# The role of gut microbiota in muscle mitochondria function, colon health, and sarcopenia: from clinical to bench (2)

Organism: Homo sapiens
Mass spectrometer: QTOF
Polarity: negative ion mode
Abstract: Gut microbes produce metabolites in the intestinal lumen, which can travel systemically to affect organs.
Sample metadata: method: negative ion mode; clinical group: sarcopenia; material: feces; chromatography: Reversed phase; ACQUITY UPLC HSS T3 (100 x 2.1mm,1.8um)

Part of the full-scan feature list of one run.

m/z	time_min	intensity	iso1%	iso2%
128.036	0.84	3.3e3	-	-
187.108	0.84	2.6e3	-	-
383.119	0.84	2.3e3	16	-
251.077	0.84	2.3e3	-	-
191.056	0.84	2.1e3	-	-
221.067	0.84	2.1e3	-	-
161.045	0.84	7.0e3	7	-
128.072	0.84	4.7e3	-	-
287.077	0.84	3.2e3	18	-
184.072	0.84	2.8e3	-	-
305.087	0.84	2.7e3	29	-
193.072	0.84	2.3e3	-	-
233.067	0.84	2.2e3	-	-
234.099	0.84	2.2e3	-	-
217.072	0.84	1.9e3	-	-
258.992	0.85	3.0e4	7	-
227.023	0.85	1.3e4	7	4
261.007	0.85	1.1e4	12	-
80.966	0.85	3.6e3	-	-
87.009	0.85	3.4e3	-	-
359.075	0.85	2.4e3	25	-
246.098	0.85	2.0e3	-	-
188.056	0.86	5.7e3	-	-
386.093	0.86	3.4e3	18	-
111.020	0.86	2.7e3	-	-
201.025	0.89	1.2e4	17	12
343.036	0.89	3.9e3	32	30
346.011	0.89	1.9e3	33	32
217.003	0.89	1.1e4	6	-
151.026	0.89	2.7e3	-	-
79.958	0.95	2.2e3	-	-
78.959	0.96	7.2e3	-	-
258.992	0.96	4.9e3	-	-
189.957	0.99	2.9e3	-	-
130.088	0.99	1.8e3	-	-
161.045	0.99	2.6e3	-	-
179.014	0.99	2.1e3	-	-
221.025	0.99	2.1e3	-	-
217.003	1.00	6.4e3	6	-
87.009	1.00	2.6e3	-	-
152.083	1.01	1.1e4	-	-
110.073	1.01	5.3e3	-	-
340.140	1.02	8.5e3	17	-
144.103	1.02	2.5e3	-	-
249.978	1.03	2.9e3	10	-
980.013	1.03	2.5e3	-	-
403.135	1.04	4.5e3	17	-
323.098	1.12	6.8e3	11	-
386.093	1.12	5.4e3	11	-
61.989	1.12	5.0e3	-	-
111.021	1.12	4.6e3	-	-
370.098	1.12	3.1e3	20	-
368.082	1.12	2.5e3	-	-
122.025	1.12	2.4e3	-	-
135.031	1.13	7.4e3	5	-
188.056	1.13	6.1e3	-	-
180.067	1.13	5.1e3	-	-
151.026	1.14	4.7e4	4	-
258.992	1.14	1.5e4	7	-
108.021	1.14	2.3e3	-	-
243.062	1.14	3.9e3	-	-
306.058	1.14	2.6e3	16	-
279.038	1.14	2.1e3	-	-
321.049	1.15	2.2e3	-	-
168.047	1.18	2.4e3	-	-
277.038	1.18	1.9e3	-	-
175.025	1.19	5.7e3	9	-
130.088	1.20	2.4e4	5	-
157.014	1.20	2.6e3	-	-
121.045	1.24	3.7e4	4	1
77.055	1.24	7.6e3	5	-
245.909	1.24	3.3e3	-	-
102.028	1.24	2.9e3	-	-
283.882	1.24	2.6e3	-	-
281.885	1.24	2.5e3	-	-
247.906	1.24	2.2e3	-	-
117.020	1.25	3.8e3	-	-
394.113	1.28	2.3e3	18	-
267.074	1.29	2.3e4	9	-
135.031	1.29	1.9e3	-	-
147.067	1.31	3.0e3	-	-
356.101	1.31	2.1e3	20	-
282.084	1.32	2.5e3	14	-
103.040	1.39	2.5e3	-	-
96.960	1.40	4.8e4	-	-
251.078	1.44	8.5e3	11	-
202.072	1.44	1.9e3	-	-
180.053	1.48	4.7e3	11	-
196.048	1.48	2.8e3	-	-
266.089	1.49	5.4e3	17	-
143.865	1.49	2.5e3	-	-
215.887	1.54	2.6e3	11	75
159.066	1.55	2.2e3	-	-
283.068	1.58	2.5e3	-	-
197.032	1.58	2.2e3	-	-
181.037	1.60	8.2e3	-	-
141.868	1.65	3.8e3	-	-
131.035	1.72	8.0e3	7	-
87.046	1.73	5.0e3	-	-
117.056	1.74	2.5e3	-	-
